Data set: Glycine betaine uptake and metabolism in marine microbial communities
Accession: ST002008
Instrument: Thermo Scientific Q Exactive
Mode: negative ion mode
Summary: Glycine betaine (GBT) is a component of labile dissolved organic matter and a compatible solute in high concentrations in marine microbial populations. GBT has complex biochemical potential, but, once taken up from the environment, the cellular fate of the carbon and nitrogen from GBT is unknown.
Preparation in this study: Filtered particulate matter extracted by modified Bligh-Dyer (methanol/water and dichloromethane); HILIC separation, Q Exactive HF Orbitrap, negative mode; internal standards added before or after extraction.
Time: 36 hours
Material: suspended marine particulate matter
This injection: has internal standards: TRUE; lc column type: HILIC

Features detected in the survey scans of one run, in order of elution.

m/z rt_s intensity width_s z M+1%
61.004 788 2.7e5 32 - -
214.933 788 1.9e5 96 - -
272.925 788 1.8e5 29 - -
304.921 788 1.6e5 10 - -
173.046 788 1.6e5 9 - -
137.035 788 1.3e5 6 - -
90.009 789 3.4e5 13 - -
116.024 789 1.5e5 10 - -
172.062 789 1.5e5 6 - -
184.062 789 1.1e5 8 - -
146.035 789 1.1e5 9 - -
200.093 789 1.0e5 11 - -
84.008 790 1.9e5 60 - -
166.061 790 8.8e4 9 - -
61.027 791 3.1e5 16 - -
108.019 791 1.9e5 7 - -
107.037 791 1.3e5 7 - -
60.979 792 2.9e5 19 - -
76.990 793 3.2e5 174 - -
148.961 794 4.3e5 58 - -
87.008 795 2.1e5 12 - -
198.956 797 1.5e5 58 - -
322.919 797 1.1e5 16 - -
246.930 798 2.1e5 61 - -
338.896 799 1.6e5 20 - -
85.028 799 1.1e5 12 - -
140.965 800 3.8e5 104 - -
156.942 800 3.3e5 65 - -
201.078 800 1.9e5 10 - -
180.957 801 4.0e5 56 - -
61.005 801 2.3e5 24 - -
87.019 801 9.5e4 9 - -
60.957 802 3.6e5 22 - -
256.911 802 1.6e5 12 - -
249.970 803 1.2e5 12 - -
108.019 804 5.5e5 11 - -
116.024 804 2.3e5 19 - -
72.008 804 1.4e5 13 - -
191.975 804 1.0e5 7 - -
248.922 805 1.7e5 12 - -
171.067 806 6.8e5 12 - -
150.066 806 6.6e5 5 - -
105.045 806 6.4e5 23 - -
82.040 806 6.2e5 6 - -
159.067 806 6.2e5 23 - -
186.078 806 6.0e5 5 - -
95.024 806 5.7e5 5 - -
123.055 806 5.3e5 18 - -
111.055 806 4.8e5 6 - -
175.062 806 4.6e5 5 - -
138.066 806 4.4e5 7 - -
124.051 806 4.3e5 6 - -
110.035 806 4.0e5 8 - -
177.077 806 3.8e5 8 - -
189.078 806 3.8e5 23 - -
149.046 806 3.8e5 7 - -
162.067 806 3.5e5 17 - -
147.067 806 3.4e5 11 - -
198.078 806 3.4e5 7 - -
125.035 806 3.3e5 9 - -
172.062 806 3.0e5 7 - -
144.056 806 3.0e5 6 - -
121.040 806 2.9e5 9 - -
99.019 806 2.9e5 7 - -
97.040 806 2.9e5 9 - -
94.004 806 2.9e5 6 - -
146.071 806 2.8e5 18 - -
161.046 806 2.8e5 12 - -
173.046 806 2.7e5 12 - -
74.023 806 2.7e5 28 - -
152.046 806 2.5e5 10 - -
187.062 806 2.4e5 15 - -
301.163 806 2.4e5 9 - -
173.083 806 2.2e5 11 - -
161.083 806 2.0e5 10 - -
137.035 806 1.9e5 9 - -
150.030 806 1.8e5 9 - -
96.056 806 1.8e5 13 - -
158.046 806 1.7e5 10 - -
216.089 806 1.6e5 15 - -
200.094 806 1.5e5 14 - -
164.046 806 1.5e5 10 - -
100.039 806 1.4e5 14 - -
166.061 806 1.3e5 11 - -
225.089 806 1.3e5 9 - -
245.914 806 1.1e5 6 - -
121.051 806 6.7e5 22 - -
130.040 806 5.4e5 6 - -
61.998 806 2.1e5 27 - -
133.040 807 2.4e5 16 - -
73.028 807 1.9e5 44 - -
280.906 808 2.0e5 58 - -
63.999 808 1.7e5 12 - -
273.157 808 1.2e5 8 - -
256.236 808 8.7e4 7 - -
190.974 809 2.3e5 8 - -
205.159 809 2.1e5 70 - -
101.023 809 1.3e5 13 - -
122.966 809 1.2e5 27 - -
81.045 811 5.0e5 18 - -
86.024 811 4.1e5 7 - -
206.952 811 2.6e5 62 - -
259.141 811 2.3e5 13 - -
114.019 811 2.2e5 39 - -
210.059 811 1.8e5 150 - -
188.057 811 1.5e5 8 - -
133.051 813 5.4e5 8 - -
171.991 813 4.4e5 11 - -
160.051 813 2.3e5 17 - -
156.056 813 1.7e5 7 - -
183.067 813 1.2e5 7 - -
139.050 813 1.2e5 8 - -
94.992 813 1.1e5 14 - -
118.040 814 5.5e5 9 - -
60.967 814 2.6e5 38 - -
134.981 814 1.7e5 55 - -
203.093 814 1.6e5 7 - -
166.054 814 1.6e5 50 - -
203.929 814 1.5e5 11 - -
196.062 814 1.1e5 7 - -
146.035 814 1.1e5 8 - -
61.027 815 3.2e5 21 - -
265.910 815 1.8e5 22 - -
245.914 815 1.0e5 6 - -
338.896 815 9.5e4 9 - -
100.003 815 8.4e4 7 - -
133.059 816 1.9e5 7 - -
171.138 816 1.7e5 19 - -
61.017 817 3.1e5 12 - -
61.004 817 2.3e5 17 - -
87.019 817 1.1e5 7 - -
137.035 818 3.0e5 6 - -
202.073 818 2.3e5 7 - -
213.089 818 2.0e5 12 - -
110.043 818 1.3e5 9 - -
304.921 818 1.3e5 7 - -
101.023 819 1.3e5 9 - -
88.003 819 1.3e5 16 - -
133.984 820 1.9e5 29 - -
222.915 822 1.8e5 69 - -
253.903 824 1.3e5 24 - -
245.914 824 9.1e4 6 - -
111.019 826 1.0e5 7 - -
112.998 827 1.3e5 17 - -
115.039 828 1.4e5 19 - -
92.049 829 1.7e5 42 - -
100.984 830 2.7e5 120 - -
249.970 830 1.4e5 13 - -
149.008 830 1.4e5 20 - -
88.003 830 1.1e5 8 - -
115.075 831 3.1e5 87 - -
367.036 831 2.5e5 12 - -
228.003 831 1.7e5 25 - -
194.930 831 1.6e5 5 - -
199.170 831 1.2e5 25 - -
242.904 832 1.3e5 8 - -
138.019 833 1.5e5 7 - -
210.059 833 1.5e5 9 - -
234.923 833 1.3e5 4 - -
176.932 834 2.2e5 7 - -
210.908 834 1.6e5 4 - -
116.927 835 6.2e5 108 - -
131.035 836 5.7e5 9 - -
103.998 836 4.5e5 66 - -
148.051 836 4.4e5 8 - -
142.972 836 3.7e5 5 - -
110.035 836 2.7e5 7 - -
74.023 836 1.9e5 9 - -
133.040 836 1.8e5 9 - -
61.004 837 5.7e5 14 - -
60.957 837 3.6e5 49 - -
61.991 837 1.3e5 4 - -
337.906 838 4.6e5 30 - -
91.021 840 2.2e5 43 - -
61.036 840 3.5e5 30 - -
218.905 842 4.3e5 17 - -
137.940 842 3.7e5 27 - -
60.979 842 2.5e5 30 - -
226.054 842 4.7e5 26 - -
96.713 842 3.3e5 8 - -
228.002 842 2.9e5 6 - -
198.927 843 3.5e5 13 - -
505.856 843 2.5e5 4 - -
228.007 844 4.7e5 18 - -
81.952 844 3.9e5 15 - -
213.073 844 2.6e5 13 - -
198.918 845 3.1e5 12 - -
412.832 845 3.1e5 9 - -
314.877 846 5.1e5 15 - -
100.959 846 3.6e5 14 - -
97.029 846 2.6e5 10 - -
205.160 846 2.4e5 7 - -
218.894 847 3.6e5 20 - -
96.934 847 2.8e5 5 - -
332.838 847 2.2e5 16 - -
176.997 848 6.1e5 12 - -
130.040 848 4.6e5 13 - -
88.003 848 3.0e5 22 - -
95.951 849 4.7e5 18 - -
105.045 849 4.5e5 12 - -
61.027 849 3.3e5 27 - -
138.937 850 3.1e5 27 - -
135.944 850 1.6e5 11 - -
217.897 851 2.4e5 11 - -
228.002 852 3.7e5 7 - -
174.937 852 2.5e5 24 - -
171.067 854 4.3e5 15 - -
177.078 854 1.9e5 10 - -
120.056 856 5.8e5 7 - -
205.159 857 2.2e5 65 - -
91.021 857 2.1e5 58 - -
84.008 857 1.6e5 75 - -
60.967 858 5.1e5 25 - -
61.017 859 5.4e5 7 - -
98.966 859 2.0e5 6 - -
249.970 860 1.6e5 20 - -
101.023 860 9.6e4 12 - -
61.027 860 3.4e5 21 - -
434.814 862 2.9e5 11 - -
336.859 863 1.5e5 13 - -
96.969 864 5.0e5 44 - -
238.879 864 1.6e5 8 - -
108.019 866 4.1e5 16 - -
90.009 866 3.9e5 11 - -
65.997 866 3.6e5 8 - -
138.066 866 3.0e5 11 - -
99.019 866 2.4e5 21 - -
96.008 866 2.0e5 6 - -
137.035 866 1.9e5 11 - -
113.035 866 1.8e5 8 - -
96.056 866 1.7e5 10 - -
173.083 866 1.7e5 11 - -
133.040 866 1.5e5 10 - -
152.046 866 1.4e5 7 - -
135.055 866 1.1e5 10 - -
210.908 867 1.5e5 12 - -
176.932 868 3.0e5 11 - -
339.904 868 1.8e5 20 - -
125.035 869 2.3e5 8 - -
166.054 869 1.5e5 38 - -
60.870 870 6.8e5 4 - -
81.045 870 6.2e5 9 - -
82.029 870 5.9e5 10 - -
157.051 870 5.6e5 4 - -
150.066 870 5.5e5 9 - -
121.051 870 5.4e5 9 - -
82.040 870 5.2e5 5 - -
159.067 870 5.0e5 9 - -
134.035 870 4.8e5 14 - -
107.024 870 4.5e5 4 - -
123.055 870 4.1e5 14 - -
95.024 870 4.0e5 4 - -
175.062 870 4.0e5 4 - -
124.051 870 3.8e5 9 - -
172.062 870 3.8e5 5 - -
110.035 870 3.7e5 4 - -
186.078 870 3.5e5 26 - -
111.055 870 3.4e5 4 - -
149.046 870 3.3e5 22 - -
132.983 870 3.2e5 14 - -
173.046 870 2.5e5 10 - -
161.046 870 2.4e5 10 - -
114.019 870 2.3e5 11 - -
134.071 870 2.2e5 22 - -
187.062 870 2.2e5 10 - -
190.073 870 2.0e5 21 - -
111.019 870 2.0e5 10 - -
146.071 870 1.8e5 13 - -
165.077 870 1.8e5 7 - -
210.059 870 1.7e5 31 - -
117.928 873 1.1e5 12 - -
194.930 873 1.1e5 13 - -
119.024 873 1.1e5 12 - -
189.040 874 1.6e5 11 - -
171.138 874 8.1e4 4 - -
61.998 875 2.1e5 14 - -
94.992 876 1.4e5 14 - -
72.008 876 1.2e5 8 - -
128.967 877 1.4e5 30 - -
265.910 877 1.3e5 8 - -
73.028 878 2.1e5 72 - -
116.933 878 8.2e4 8 - -
214.933 880 1.5e5 12 - -
116.927 882 6.2e5 45 - -
114.935 882 1.6e5 21 - -
85.028 882 1.1e5 10 - -
138.019 882 8.9e4 10 - -
112.998 883 1.2e5 22 - -
228.004 884 2.0e5 14 - -
175.024 884 1.5e5 14 - -
123.901 885 2.9e5 8 - -
61.027 885 1.9e5 10 - -
98.966 885 1.7e5 28 - -
60.974 885 1.6e5 7 - -
114.935 885 1.6e5 12 - -
101.023 885 1.3e5 44 - -
60.975 886 1.4e5 7 - -
97.040 888 1.0e5 7 - -
214.933 890 1.3e5 11 - -
61.002 891 6.5e5 4 - -
80.011 891 1.3e5 34 - -
165.019 893 2.3e5 19 - -
146.035 893 1.2e5 12 - -
117.018 894 1.8e5 56 - -
249.970 895 1.3e5 11 - -
171.138 895 1.2e5 22 - -
175.062 896 4.4e5 12 - -
60.947 896 3.9e5 42 - -
189.078 896 3.3e5 24 - -
61.036 896 3.2e5 29 - -
61.027 896 2.9e5 25 - -
137.939 896 1.4e5 6 - -
136.051 897 6.8e5 9 - -
65.013 897 6.2e5 5 - -
111.019 897 1.8e5 7 - -
253.903 897 1.6e5 9 - -
96.056 897 1.3e5 6 - -
61.017 898 3.4e5 7 - -
60.973 898 1.5e5 6 - -
60.967 899 3.4e5 22 - -
199.170 899 8.8e4 9 - -
122.035 900 6.6e5 11 - -
133.051 900 6.3e5 5 - -
90.009 900 5.4e5 5 - -
186.078 900 4.7e5 20 - -
160.051 900 3.5e5 10 - -
144.056 900 3.5e5 15 - -
187.062 900 3.5e5 11 - -
146.071 900 3.2e5 10 - -
172.062 900 3.1e5 10 - -
149.046 900 3.1e5 15 - -
119.024 900 3.1e5 12 - -
198.078 900 2.9e5 13 - -
133.040 900 2.8e5 10 - -
216.089 900 2.8e5 7 - -
116.024 900 2.8e5 10 - -
161.046 900 2.7e5 11 - -
201.078 900 2.4e5 11 - -
173.083 900 2.3e5 10 - -
137.035 900 2.2e5 13 - -
213.089 900 2.1e5 6 - -
184.062 900 1.8e5 14 - -
161.082 900 1.8e5 11 - -
225.089 900 1.7e5 15 - -
174.067 900 1.6e5 11 - -
205.073 900 1.3e5 5 - -
165.078 900 9.1e4 9 - -
134.035 901 6.9e5 9 - -
171.067 901 6.5e5 6 - -
162.067 901 3.3e5 6 - -
177.077 901 2.8e5 15 - -
82.029 902 5.3e5 11 - -
82.040 902 5.0e5 4 - -
107.024 902 4.6e5 10 - -
95.024 902 4.1e5 9 - -
110.035 902 3.7e5 9 - -
124.051 902 3.6e5 11 - -
99.019 902 3.3e5 9 - -
108.019 902 3.2e5 5 - -
125.035 902 2.7e5 8 - -
97.040 902 2.4e5 8 - -
140.046 902 1.7e5 7 - -
228.005 903 1.8e5 17 - -
265.910 903 1.7e5 10 - -
80.011 905 1.4e5 36 - -
214.933 905 1.3e5 7 - -
60.978 907 2.3e5 12 - -
61.027 908 4.1e5 29 - -
61.005 909 2.3e5 34 - -
61.017 911 3.7e5 7 - -
236.915 911 1.1e5 17 - -
348.871 911 7.9e4 8 - -
92.049 912 1.8e5 87 - -
122.966 912 8.5e4 10 - -
132.983 913 5.4e5 165 - -
112.998 913 1.4e5 10 - -
166.054 913 1.4e5 9 - -
125.899 913 1.1e5 19 - -
141.000 913 8.8e4 8 - -
199.170 914 1.0e5 9 - -
60.957 915 2.7e5 17 - -
63.999 915 1.5e5 9 - -
171.138 915 1.3e5 7 - -
157.012 916 1.1e5 13 - -
131.035 917 6.3e5 7 - -
120.056 917 6.0e5 7 - -
122.035 917 5.8e5 10 - -
105.045 917 5.6e5 6 - -
163.062 917 5.6e5 9 - -
134.035 917 5.1e5 11 - -
157.051 917 5.0e5 11 - -
121.051 917 4.8e5 18 - -
81.045 917 4.7e5 8 - -
118.040 917 3.8e5 17 - -
107.024 917 3.1e5 17 - -
198.078 917 2.8e5 18 - -
172.062 917 2.6e5 13 - -
121.040 917 2.5e5 17 - -
146.071 917 2.4e5 12 - -
187.062 917 2.3e5 13 - -
